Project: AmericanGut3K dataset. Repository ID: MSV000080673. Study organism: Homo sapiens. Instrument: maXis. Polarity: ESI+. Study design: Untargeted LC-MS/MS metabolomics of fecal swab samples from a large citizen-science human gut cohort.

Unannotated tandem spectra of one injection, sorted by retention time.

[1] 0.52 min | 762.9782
strong (>30%): 695.9764 739.9622 740.9586
medium (5-30%): 83.0227 121.0197 250.9362 288.9358 396.9670 455.9998 519.9980 538.0059 540.0090 602.0217 622.1500 677.9581 722.9756 737.9423 737.9648

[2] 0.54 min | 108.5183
strong (>30%): 87.0041 96.0091 97.0102
medium (5-30%): 86.0076 88.0038 95.0127 97.0329 98.0170 99.0134 104.0166 105.0153 106.0152
weak (<5%): 107.0127

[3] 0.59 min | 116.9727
strong (>30%): 74.9369 92.9465 116.9702
medium (5-30%): 76.9322 102.9470 104.9407 106.9436 108.9566 110.9570 113.9639

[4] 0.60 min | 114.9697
strong (>30%): 90.9486 100.9420
medium (5-30%): 89.9638 92.9507 97.9304 102.9425 103.9584 104.9541 108.9572 114.9680
weak (<5%): 74.9366

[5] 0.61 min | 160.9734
strong (>30%): 113.9660 116.9743 131.9759 141.9575 142.9603
medium (5-30%): 97.9694 113.9340 115.9771 117.9818 118.9376 129.9503 134.9382 134.9832 135.9486 136.9563 152.9754 153.9591 160.9700

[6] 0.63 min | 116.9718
strong (>30%): 92.9476 94.9435 102.9441 116.9682
medium (5-30%): 76.9323 100.9439

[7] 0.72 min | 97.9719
strong (>30%): 87.0049 96.0098
medium (5-30%): 95.0122 97.9682
weak (<5%): 86.0742

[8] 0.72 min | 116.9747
strong (>30%): 74.9352 85.0075 87.9234 92.9499 102.9430 103.0626 110.9610 115.0572 116.9712
medium (5-30%): 81.0106 89.9935 94.9368 113.9618

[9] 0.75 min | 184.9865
strong (>30%): 117.9797 160.9692 161.9703
medium (5-30%): 98.9679 105.9374 114.9699 116.9736 127.9774 131.9742 135.9460 135.9898 141.9601 142.9585 143.9515 163.9409 178.9802 179.9772 181.9498

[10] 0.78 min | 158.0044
strong (>30%): 106.9916 125.0027 158.0011
medium (5-30%): 90.9471 95.0149 97.0082 97.9687 108.9527 112.9821 113.9660 114.9721 117.9557 128.9507 135.9453 146.9606 147.9768 148.0202 153.9554

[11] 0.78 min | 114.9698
strong (>30%): 90.9469 92.9473 108.9586
medium (5-30%): 74.9363 100.0067 100.9432 106.9911 111.0498
weak (<5%): 104.9534

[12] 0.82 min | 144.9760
strong (>30%): 121.9655
medium (5-30%): 113.9630 117.9809 118.9691 122.0175

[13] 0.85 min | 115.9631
strong (>30%): 74.9370 92.9477 115.9623
medium (5-30%): 87.0563 90.9517 92.9981 100.9448 102.0206 102.9485 109.9581 113.0140

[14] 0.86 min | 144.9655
strong (>30%): 121.9657
medium (5-30%): 76.9517 84.9560 99.9666 116.9713 117.9789 118.9648 119.9791 120.9720 122.0113 123.9640 125.9888 128.9513 131.9622 135.9671 136.9570 137.9891 140.0324

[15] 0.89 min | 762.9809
strong (>30%): 602.0335 677.9647 695.9749 739.9676
medium (5-30%): 290.0057 413.8598 455.9778 597.9752 622.0184 690.3853 704.6228 721.8673 721.9565 722.9577 737.9654 739.8608 740.9849 741.9406

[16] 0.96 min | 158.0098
strong (>30%): 106.9924 125.0016
medium (5-30%): 78.9986 88.9676 95.9716 112.0406 113.9630 115.9789 116.9508 116.9772 128.9481 129.9817 135.9434 143.0125 145.9410 146.9643 147.9863 153.9570

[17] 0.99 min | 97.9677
strong (>30%): 87.0050 96.0094
medium (5-30%): 74.9540 88.9579 90.9488 97.9704

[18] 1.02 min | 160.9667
strong (>30%): 97.9693 117.9816 131.9751 141.9584
medium (5-30%): 89.9363 113.9650 114.9585 115.9787 116.9787 118.9418 128.9377 132.9751 136.9497 138.9730 142.9605 143.9628 150.0709 150.1888

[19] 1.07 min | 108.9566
strong (>30%): 87.0031 96.0089
medium (5-30%): 82.9958 97.0089 98.0125 105.0022
weak (<5%): 99.9455

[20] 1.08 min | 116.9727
strong (>30%): 74.9371 112.9559 116.9722
medium (5-30%): 76.9325 85.9444 88.9790 96.0079 99.0116 102.9437 106.9839 113.9663

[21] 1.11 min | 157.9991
strong (>30%): 106.9902 114.9709 125.0023
medium (5-30%): 88.9500 97.9687 113.9619 116.9768 121.9615 124.9798 125.9600 130.9804 134.9824 135.9445 137.0193 146.9617 153.9563 154.9639 154.9980

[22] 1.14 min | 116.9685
strong (>30%): 74.9374 92.9483 116.9722
medium (5-30%): 76.9311 93.0342 94.9485 95.0198 113.9621

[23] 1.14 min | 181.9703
strong (>30%): 97.9685 113.9638 141.9583 159.9695
medium (5-30%): 111.9701 115.9790 131.9738 139.9650 177.9795
weak (<5%): 157.9723

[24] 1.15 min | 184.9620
strong (>30%): 117.9787 160.9722 161.9720 177.9779
medium (5-30%): 83.9529 113.9598 114.9669 115.9728 116.9711 135.9486 135.9912 136.9557 139.9890 142.9580 159.9730 163.9413 166.9923 179.9772

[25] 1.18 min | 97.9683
strong (>30%): 87.0045 96.0107
medium (5-30%): 86.0055 90.9462 97.9680

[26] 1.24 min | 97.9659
strong (>30%): 87.0053 96.0094
medium (5-30%): 77.9989 87.0250 88.0051 96.1102

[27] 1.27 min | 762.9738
strong (>30%): 602.0231 695.9713 739.9697
medium (5-30%): 289.9464 311.9325 455.9735 458.2157 518.0076 540.0131 622.0234 644.9015 677.9728 695.9182 697.9944 721.9451 737.9774 740.9603 741.9644

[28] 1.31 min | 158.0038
strong (>30%): 97.0065 106.9928 114.9708 125.0022 146.9617 158.0048
medium (5-30%): 95.9695 107.9504 111.9647 113.9616 116.9461 116.9757 128.9502 130.0223 135.9460 144.9653 152.9986 153.9562

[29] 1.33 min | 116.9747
strong (>30%): 74.9437 88.0745 89.0363 90.9470 92.9440 106.9651 106.9934 108.9586

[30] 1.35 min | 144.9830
strong (>30%): 121.9654
medium (5-30%): 95.0074 102.0885 117.9778 119.9710 122.0196 125.0231 126.9675 132.9839 138.8687 144.9802
weak (<5%): 127.9732 139.0772

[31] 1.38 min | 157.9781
strong (>30%): 106.9922 114.9712 125.0027 128.9499 135.9469
medium (5-30%): 95.9739 97.9675 113.9643 116.9798 117.9635 125.9621 126.9535 129.9817 130.9446 131.9748 146.9293 146.9603 153.9564

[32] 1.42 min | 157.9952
strong (>30%): 125.0033
medium (5-30%): 78.9999 106.9913 113.9604 114.9730 116.9747 117.9265 118.9432 128.9492 131.9731 133.9832 135.9419 140.9587 141.9567 143.0145 145.9405 146.9613 153.9548

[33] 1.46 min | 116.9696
strong (>30%): 116.9708
medium (5-30%): 74.9270 74.9395 75.0270 92.9428 97.0058

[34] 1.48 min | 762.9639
strong (>30%): 540.0053 695.9753 739.9603 740.9609
medium (5-30%): 212.9139 269.9382 289.9318 373.9623 435.9772 457.9987 477.9956 582.0127 602.0192 677.9536 703.0641 713.9528 722.9508 741.9616

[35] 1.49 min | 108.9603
strong (>30%): 87.0041 96.0097
medium (5-30%): 80.0528 86.0068 96.0607 98.0101 98.9303
weak (<5%): 95.9250

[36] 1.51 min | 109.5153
strong (>30%): 87.0039 96.0098
medium (5-30%): 82.0070 90.9010 90.9537 95.0119 97.0090 99.0138 99.9480 105.0148 106.0178

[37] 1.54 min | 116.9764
strong (>30%): 92.9456 116.9725
medium (5-30%): 76.9305 89.0570 90.9506 93.9573 102.9430 106.9899 114.0191

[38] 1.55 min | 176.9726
strong (>30%): 91.0563 119.0490 131.0970 134.9322 146.0513 153.9389 154.9489 158.9615 167.0195 172.9525
medium (5-30%): 114.9690 128.9534 153.0107 169.0144 171.0229 171.9438

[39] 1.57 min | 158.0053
strong (>30%): 106.9912 114.9713 125.0018 153.9558 158.0057
medium (5-30%): 97.0069 107.9966 108.9575 117.9392 126.9522 128.9488 135.9447 141.9591 143.0223 145.9500 146.9599 148.0161 155.9519

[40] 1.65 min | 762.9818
strong (>30%): 602.0225 695.9775 739.9636
medium (5-30%): 245.9000 246.9253 291.9440 349.9562 455.9907 457.9989 537.2275 540.0088 540.6982 556.8386 677.9562 678.9798 695.9186 719.9453 721.9459

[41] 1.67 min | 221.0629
strong (>30%): 89.9672 92.9360 113.9816 149.1275 150.9517 157.9356 164.9009 165.0364 168.0544 174.9835 185.0811 187.0881 188.9506 196.9530 202.1048 204.9660 205.1908

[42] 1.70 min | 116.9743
strong (>30%): 74.9409 92.9476 97.0087 116.9720
medium (5-30%): 76.9357 89.0579 90.9466 98.9577 105.0146

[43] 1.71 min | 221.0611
strong (>30%): 186.0896 221.0575
medium (5-30%): 119.0505 124.1209 134.9565 134.9726 135.0488 135.1196 136.1232 139.9621 140.9283 158.0108 168.9604 178.9447 185.1403 198.9288 201.8708 217.8917

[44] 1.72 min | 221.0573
strong (>30%): 221.0605
medium (5-30%): 89.0582 98.8964 107.0571 109.0992 136.0452 139.9614 152.9654 154.9662 159.0866 174.8912 185.0832 186.0891 191.0704 194.9916 196.9545 211.0538 215.8839

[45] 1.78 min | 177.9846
strong (>30%): 113.0954 119.0452 132.9591 133.9762 134.9534 135.9329 152.9664 153.9539 155.9186 155.9733 162.9828 171.9639

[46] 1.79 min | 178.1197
strong (>30%): 178.1227
medium (5-30%): 119.0513 128.9524 134.9549
weak (<5%): 84.9581 93.0711 95.9718 100.9415 100.9880 108.9623 117.9806 133.8888 144.9858 145.0587 146.9569 150.0121 152.0491 155.9693

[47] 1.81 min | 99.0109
strong (>30%): 87.0041 96.0090
medium (5-30%): 78.0013 78.9982 80.9394 87.0468 97.0108
weak (<5%): 90.9474

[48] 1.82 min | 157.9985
strong (>30%): 125.0017
medium (5-30%): 78.9976 95.0855 106.9602 106.9909 113.9662 114.9733 115.9621 116.9459 116.9794 127.0075 128.9491 129.9771 135.9449 146.9601 153.9572
weak (<5%): 117.8984

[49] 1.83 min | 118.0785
strong (>30%): 85.9419 94.9432 112.9635
medium (5-30%): 90.9485

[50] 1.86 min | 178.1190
strong (>30%): 178.1221
medium (5-30%): 84.9610 90.9476 91.0525 119.0467 128.9503 138.9927 150.0182 153.9319 154.9457 158.9608 174.9628
weak (<5%): 125.0014

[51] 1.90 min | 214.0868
strong (>30%): 214.0863
medium (5-30%): 119.0831 131.9305 139.9622 149.9398 154.9664 156.9359 167.0099 168.9243 169.1246 170.9527 172.1186 174.1297 186.0139 186.0702 186.9614 196.9120 202.0182

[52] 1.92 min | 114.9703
strong (>30%): 90.9466 108.9594
medium (5-30%): 74.9343 92.9475 100.9455
weak (<5%): 91.9491 109.9641

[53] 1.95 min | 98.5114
strong (>30%): 87.0051 96.0090 97.0095
medium (5-30%): 77.9978 86.0077 86.9686 88.0064 88.9542

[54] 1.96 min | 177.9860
strong (>30%): 91.0557 108.9876 116.9718 119.0472 120.9804 128.9546 129.9503 136.9301 147.9622 149.0160 149.9506 150.0150 153.9355 154.9322 155.9716 171.9419

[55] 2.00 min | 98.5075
strong (>30%): 87.0046 96.0105
medium (5-30%): 88.0051 90.9483
weak (<5%): 89.0815

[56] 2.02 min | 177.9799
strong (>30%): 91.0558 114.9704 119.0496 128.9485 139.9451 153.9369 158.9607 172.9533
medium (5-30%): 134.9552 149.9431

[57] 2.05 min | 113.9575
strong (>30%): 90.9475 108.9580
medium (5-30%): 100.9434

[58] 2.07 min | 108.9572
strong (>30%): 87.0044 96.0098
medium (5-30%): 77.9974 86.0076 90.9461 92.0502 97.9868 99.9490 100.9455 105.0155 108.9582

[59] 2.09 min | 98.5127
strong (>30%): 87.0041 96.0089
medium (5-30%): 77.9987 88.0058 97.0100
weak (<5%): 90.9457

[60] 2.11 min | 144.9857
strong (>30%): 121.9671
medium (5-30%): 97.9907 102.9480 116.9682 117.9765 118.9818 122.0182 125.9374 126.9399 129.0712 131.9599 134.0331
weak (<5%): 79.0198 84.9587 114.9565 116.9473 123.9667 133.9705

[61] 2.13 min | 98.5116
strong (>30%): 87.0043 96.0093
medium (5-30%): 97.0094
weak (<5%): 88.9547

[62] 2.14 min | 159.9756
strong (>30%): 97.9669 113.9641 115.9738 128.9489 131.9735 135.9466 146.9648 153.9565
medium (5-30%): 74.9487 90.9472 100.9396 108.9957 113.1004 122.0118 129.9564 132.9713 141.9622 147.9641

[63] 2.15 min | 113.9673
strong (>30%): 90.9477
medium (5-30%): 100.9423 108.9583
weak (<5%): 74.9407

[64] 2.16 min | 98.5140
strong (>30%): 87.0035 96.0095
medium (5-30%): 95.0128 97.0099

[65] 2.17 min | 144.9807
strong (>30%): 121.9672 144.9820
medium (5-30%): 84.9603 113.9617 116.9727 117.9781 119.9753 122.0187 123.9669 131.9617 136.9241 142.9889

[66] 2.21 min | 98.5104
strong (>30%): 87.0050 96.0091
medium (5-30%): 77.9974 86.0070 90.9494 95.0048

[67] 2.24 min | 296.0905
strong (>30%): 296.0942
medium (5-30%): 133.0871 153.0914 175.0220 180.0872 181.0865 200.8589 208.9822 234.9146 236.0730 236.8980 242.9399 245.8890 253.8803 254.8978 268.0660 289.8592 291.9291

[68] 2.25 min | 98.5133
strong (>30%): 87.0038 96.0090
medium (5-30%): 77.9990 97.0096
weak (<5%): 86.9767 92.0342

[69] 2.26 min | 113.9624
strong (>30%): 90.9472 108.9589 113.9629
medium (5-30%): 91.9477 100.9428

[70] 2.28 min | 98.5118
strong (>30%): 87.0041 96.0091
medium (5-30%): 77.9984 86.0085 90.9482 95.0128

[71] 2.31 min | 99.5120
strong (>30%): 87.0031 96.0090
medium (5-30%): 87.1204 88.0023 90.9508 97.0126 98.0088
weak (<5%): 84.1069 93.0347

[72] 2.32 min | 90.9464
strong (>30%): 87.0055 87.1021 88.0038
medium (5-30%): 90.9439

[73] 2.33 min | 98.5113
strong (>30%): 87.0045 96.0092
medium (5-30%): 77.9971 97.0099
weak (<5%): 95.0121

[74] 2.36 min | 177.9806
strong (>30%): 84.9578 116.9814 119.0491 125.0021 126.9225 126.9980 127.9831 130.9652 134.9522 137.9477 142.0180 150.0178 153.9335 158.9624 159.9630 164.9681 173.9478 174.9871
